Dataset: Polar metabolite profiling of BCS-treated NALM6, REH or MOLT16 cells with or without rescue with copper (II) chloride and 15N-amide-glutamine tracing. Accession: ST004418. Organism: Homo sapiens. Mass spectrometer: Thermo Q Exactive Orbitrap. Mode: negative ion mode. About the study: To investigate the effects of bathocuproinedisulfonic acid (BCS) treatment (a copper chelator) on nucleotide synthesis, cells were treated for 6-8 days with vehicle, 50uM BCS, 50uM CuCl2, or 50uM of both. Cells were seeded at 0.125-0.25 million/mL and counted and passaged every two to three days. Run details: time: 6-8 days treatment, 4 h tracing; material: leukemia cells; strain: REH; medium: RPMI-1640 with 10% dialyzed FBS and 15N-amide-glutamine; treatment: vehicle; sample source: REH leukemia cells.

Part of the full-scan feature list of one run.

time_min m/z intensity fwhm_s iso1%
19.57 840.701 4.6e5 9 23
19.57 734.736 3.6e5 9 -
19.57 946.665 3.1e5 9 -
19.57 701.750 2.3e5 7 -
19.57 681.754 2.1e5 6 31
19.57 124.003 1.8e5 15 -
19.57 754.732 1.7e5 7 -
19.59 355.874 5.4e5 8 10
19.60 456.836 8.5e5 10 8
19.60 628.772 6.2e5 6 14
19.60 562.800 3.1e5 9 -
19.60 648.768 1.9e5 7 32
19.62 522.807 5.7e5 9 7
19.62 689.741 1.8e5 6 26
19.62 416.843 2.0e6 10 6
19.62 350.871 2.0e6 12 3
19.62 856.674 3.1e5 6 -
19.62 246.905 2.9e5 15 -
19.62 363.861 2.4e5 8 17
19.62 750.710 2.3e5 8 -
19.62 383.857 2.2e5 8 16
19.62 284.899 1.9e5 12 -
19.62 962.639 1.8e5 8 -
19.62 636.759 1.7e5 6 23
19.62 603.773 1.7e5 6 34
19.64 644.746 3.1e5 6 20
19.65 538.782 4.1e5 8 7
19.65 424.830 3.1e5 7 21
19.65 872.649 2.2e5 6 -
19.65 766.684 1.7e5 8 -
19.67 578.774 2.1e5 9 4
19.67 371.848 1.8e5 6 -
19.67 432.817 1.2e6 9 7
19.67 472.809 5.7e5 9 5
19.67 660.720 2.4e5 7 20
19.70 366.845 1.3e6 12 3
19.70 488.783 4.4e5 11 7
19.70 206.913 4.3e5 21 -
19.70 554.755 3.6e5 8 8
19.70 440.804 1.8e5 8 44
19.72 326.852 2.1e6 16 3
19.72 570.729 3.1e5 12 -
19.72 676.694 2.0e5 9 37
19.74 448.791 8.6e5 12 9
19.77 180.934 2.1e5 21 -
